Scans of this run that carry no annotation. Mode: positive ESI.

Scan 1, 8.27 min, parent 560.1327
main peaks: m/z 560.1332	558.2966	557.3079	557.2634	371.1673	369.1889	353.1549	311.1496	309.1711	295.1437	283.1180	255.1167	253.1408	251.1269	239.1265	237.1083	235.1268	209.0790	197.0793	195.1006	191.1104	163.0730	137.0535	125.0607	123.0797	123.0421

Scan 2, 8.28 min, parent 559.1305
other peaks: m/z 557.3304	311.1401	297.1297	295.1545	295.1126	283.1165	267.1186	255.1167	253.1429	239.1265	195.1009	193.1241	193.0863	183.0648	177.0886	113.0658
main peaks: m/z 559.1313	251.1246	237.1084	223.0954	197.0786	181.0798	137.0587	123.0435

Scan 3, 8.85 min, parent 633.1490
other peaks: m/z 631.4563	631.3643	631.3274	631.2934	385.1875	369.1833	357.0589	341.1550	329.1581	327.1436	323.1460	309.1308	299.1449	295.1504	281.1469	269.1414	255.1191	237.1134	225.0538	213.1122	209.0780	197.0797	195.0990	181.0853	137.0952	137.0565	123.0425
main peaks: m/z 633.1501

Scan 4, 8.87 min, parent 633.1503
other peaks: m/z 427.2994	411.2072	385.1900	335.2213	327.1411	311.1495	309.1678	307.1478	296.1561	295.1506	267.1246	255.1224	253.1432	237.1088	235.0907	221.1571	211.0974	207.1007	197.0792	195.1002	181.0805	179.0705	177.0888	137.0574	123.0863
main peaks: m/z 633.1491	329.1590	123.0425

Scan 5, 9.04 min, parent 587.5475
other peaks: m/z 529.4327	367.1692	339.1393	327.1398	311.1477	295.1551	281.1445	269.1306	267.1252	255.1248	253.1050	251.1279	239.0891	223.0926	209.0753	197.0837	195.0991	193.0853	182.0873	181.0859	179.1061	177.0889	163.0797	141.0572	137.0543
main peaks: m/z 587.5494	237.1104	123.0424

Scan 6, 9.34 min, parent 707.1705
other peaks: m/z 705.3787	423.2403	423.2064	399.1964	398.1727	385.1794	381.1891	357.0738	329.1627	323.1469	311.1485	309.1676	295.1521	267.1248	255.1244	237.1144	216.9222	211.0964	197.0752	196.0739	195.0989	191.0271	181.0859	179.0691	158.9678	137.0545	123.0447
main peaks: m/z 707.1667

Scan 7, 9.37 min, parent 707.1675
other peaks: m/z 705.3802	515.2728	401.1869	385.1885	381.1910	369.1891	365.1837	351.1840	329.1563	323.1489	311.1463	299.0621	295.1537	271.1185	269.1327	263.1713	255.1238	237.1136	223.0953	211.0936	209.0826	197.0790	195.1045	193.0838	184.8917	179.0735	137.0582
main peaks: m/z 707.1680

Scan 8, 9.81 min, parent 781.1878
other peaks: m/z 779.5225	779.4026	443.2334	439.2283	421.1837	385.1861	381.1851	369.1824	361.0261	341.1587	329.1617	323.1486	309.1595	295.1502	283.1165	271.1129	255.1201	239.0884	237.1118	226.9507	216.9250	209.0787	195.1000	179.1070	138.0629	137.0560	123.0430
main peaks: m/z 781.1880

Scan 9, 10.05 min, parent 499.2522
main peaks: m/z 499.2592	497.2746	369.1918	367.1769	325.1627	309.1656	295.1519	279.1227	255.1207	253.1450	253.1095	251.1262	237.1105	235.1357	235.0964	223.0933	209.0782	197.0805	195.0985	193.0850	181.0852	179.1055	179.0701	177.0897	163.0758	139.0748	137.0580	123.0427

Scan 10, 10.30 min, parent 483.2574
main peaks: m/z 483.2573	481.2753	481.2499	353.1972	351.1795	311.1485	295.1537	293.1710	293.1388	291.1590	253.1448	253.1058	251.1266	237.1106	235.1322	223.0968	221.1172	209.0806	197.0797	195.1003	193.0860	181.0840	179.0719	177.0905	163.0755	137.0586	123.0424	121.0635

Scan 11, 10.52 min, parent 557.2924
main peaks: m/z 557.2896	555.3375	555.2734	369.1859	351.1816	311.1466	309.1655	295.1523	293.1746	293.1381	283.1171	267.1203	255.1200	253.1436	253.1055	251.1274	237.1106	235.1296	223.0965	221.1160	197.0790	195.0998	193.0851	181.0843	179.0703	158.9649	137.0581	123.0426

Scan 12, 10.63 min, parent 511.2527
main peaks: m/z 511.2507	509.3076	509.2604	337.1602	325.1635	311.1487	309.1601	309.1356	295.1552	279.1237	267.1209	265.1031	251.1281	237.1126	235.1308	223.0955	211.0959	209.0796	197.0783	195.0998	193.0832	183.0629	181.0854	179.1084	179.0714	137.0593	123.0429	121.0634

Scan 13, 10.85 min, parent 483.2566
main peaks: m/z 483.2579	481.2467	353.1959	351.1787	307.1542	296.1561	295.1523	293.1725	293.1390	255.1222	253.1028	251.1268	238.1143	237.1102	235.1300	223.0945	221.1137	209.1160	209.0789	197.0807	195.1003	193.0838	183.0618	181.0851	179.0682	139.0736	137.0590	123.0428

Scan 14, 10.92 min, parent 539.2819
main peaks: m/z 539.2805	537.2794	409.2219	353.1908	351.1812	295.1540	293.1742	293.1390	282.2789	267.1222	265.1063	251.1265	249.1108	239.1306	237.1107	235.1318	226.9493	223.0962	221.1165	197.0797	195.1006	193.0847	183.0618	181.0841	179.0688	163.0744	137.0587	123.0427

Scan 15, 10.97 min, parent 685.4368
other peaks: m/z 385.1832	383.2015	369.1894	343.1768	341.1595	329.1571	327.1394	325.1663	323.1430	311.1445	309.1685	295.1533	267.1223	255.1215	253.1080	251.1278	237.1108	226.9532	223.0967	216.9235	211.0943	209.0779	197.0791	181.0849	179.0698	137.0571	123.0427
main peaks: m/z 685.4362

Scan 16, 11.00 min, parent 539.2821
main peaks: m/z 539.2841	537.2655	409.2243	351.1788	311.1427	309.1678	307.1558	295.1525	293.1367	282.2794	255.1197	253.1420	251.1263	249.1122	239.1280	237.1100	235.1312	223.0954	209.0797	200.9508	195.1004	193.0862	181.0850	179.0699	165.0884	137.0592	123.0427	121.0641

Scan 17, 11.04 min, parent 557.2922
main peaks: m/z 557.2931	555.3168	555.2707	369.1877	351.1799	313.1633	311.1473	309.1678	295.1537	293.1363	267.1233	253.1402	251.1285	237.1119	235.1299	226.9549	216.9238	211.0933	209.0790	197.0787	195.1010	193.0847	183.0634	181.0840	179.0682	158.9660	137.0591	123.0444

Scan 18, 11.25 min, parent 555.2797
main peaks: m/z 555.2791	553.3004	351.1794	325.1624	311.1487	309.1702	295.1544	293.1358	267.1214	255.1204	253.1420	253.1062	251.1248	237.1113	235.1339	226.9548	223.0968	221.1149	209.0814	197.0797	195.1004	193.0843	181.0841	179.0679	177.0880	158.9649	137.0579	123.0431

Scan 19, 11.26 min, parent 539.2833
other peaks: m/z 539.2875	537.2776	353.1954	351.1786	309.1688	300.3104	293.1362	277.1403	265.1050	251.1281	235.1329	209.0792	200.9533	197.0777	179.0700	177.0902	165.0530
main peaks: m/z 299.3077	295.1522	283.2841	282.2803	281.2941	237.1119	223.0940	195.1010	193.0854	181.0837	123.0430

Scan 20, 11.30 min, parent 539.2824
other peaks: m/z 539.2867	537.2568	409.2207	353.1938	311.1472	300.3126	293.1359	253.1037	249.1109	223.0934	221.1137	193.0851	179.1060	179.0681	177.0892	137.0606
main peaks: m/z 299.3048	295.1522	283.2840	282.2811	281.2958	251.1287	237.1102	235.1305	209.0806	195.1001	181.0842	123.0428

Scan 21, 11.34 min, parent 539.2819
main peaks: m/z 539.2860	537.3022	537.2612	353.1942	351.1797	311.1431	309.1682	300.3113	299.3065	295.1513	293.1730	293.1365	283.2854	282.2813	281.2987	267.1241	251.1264	237.1116	235.1340	209.0789	197.0791	195.0994	193.0846	181.0843	179.0687	165.0545	137.0583	123.0435

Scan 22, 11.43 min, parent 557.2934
main peaks: m/z 557.2923	555.2791	427.2344	351.1810	325.1616	311.1467	309.1681	295.1543	293.1381	267.1227	255.1203	253.1051	251.1276	237.1106	235.1327	226.9512	223.0958	211.0939	209.0800	197.0785	195.0997	193.0840	183.0652	181.0842	177.0870	158.9651	137.0578	123.0431

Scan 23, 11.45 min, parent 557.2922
main peaks: m/z 557.2955	555.3082	555.2737	351.1784	325.1663	313.1634	311.1464	309.1700	295.1518	295.1144	255.1243	253.1061	251.1291	237.1108	235.1321	226.9510	223.0966	209.0814	197.0799	195.1002	193.0837	181.0851	179.1062	179.0672	177.0903	158.9649	137.0582	123.0433

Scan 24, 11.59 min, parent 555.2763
main peaks: m/z 555.2822	553.2952	367.2092	351.1783	311.1465	309.1683	295.1544	293.1391	267.1220	265.1046	253.1058	251.1275	237.1105	235.1313	226.9529	223.0971	221.1129	211.0964	209.0791	197.0791	195.1003	193.0851	181.0851	179.0696	163.0739	158.9656	137.0588	123.0427

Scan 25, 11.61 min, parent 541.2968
main peaks: m/z 541.2982	539.2847	409.2181	353.1951	351.1808	296.1559	295.1534	281.1380	279.1206	267.1214	255.1229	253.1405	251.1257	239.1258	237.1105	235.1304	223.0939	221.1156	209.0790	207.1002	197.0800	195.0999	193.0847	181.0843	179.0706	163.0735	137.0582	123.0434

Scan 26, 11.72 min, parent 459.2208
main peaks: m/z 457.2431	329.1561	325.1603	323.1464	295.1535	269.1382	256.1233	255.1220	253.1436	253.1078	251.1284	237.1117	223.0942	211.0955	209.0786	197.0793	195.1004	193.0855	191.0287	183.0631	181.0844	179.0704	177.0905	165.0550	138.0627	137.0592	123.0426	121.0634

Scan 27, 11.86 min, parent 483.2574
main peaks: m/z 483.2548	481.2397	365.1972	353.1942	351.1785	296.1575	295.1528	293.1704	293.1406	277.1396	253.1068	251.1271	239.0890	237.1110	235.1298	223.0987	221.1156	209.0787	195.1001	193.0838	181.0839	179.1032	179.0690	177.0903	163.0744	139.0750	137.0579	123.0427

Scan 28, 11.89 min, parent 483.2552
main peaks: m/z 483.2545	481.2749	481.2378	353.1954	351.1779	309.1335	295.1524	293.1398	291.1578	255.1201	253.1418	251.1266	237.1103	235.1322	223.0959	221.1157	209.0810	197.0804	195.1013	193.0852	181.0846	179.0701	177.0914	165.0522	139.0747	137.0583	123.0428	121.0652

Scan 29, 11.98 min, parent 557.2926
main peaks: m/z 557.2920	555.2746	367.2118	353.1935	351.1751	311.1476	295.1536	293.1396	267.1180	255.1227	253.1432	253.1041	251.1253	239.1281	237.1111	235.1311	223.0939	221.1138	209.0819	197.0817	195.1000	193.0845	183.0617	181.0845	179.0698	158.9658	137.0578	123.0427

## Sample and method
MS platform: maXis
Study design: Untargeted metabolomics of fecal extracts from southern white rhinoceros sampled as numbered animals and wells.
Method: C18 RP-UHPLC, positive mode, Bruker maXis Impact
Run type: blank
Study: SD Zoo - TheWilds - Maxis
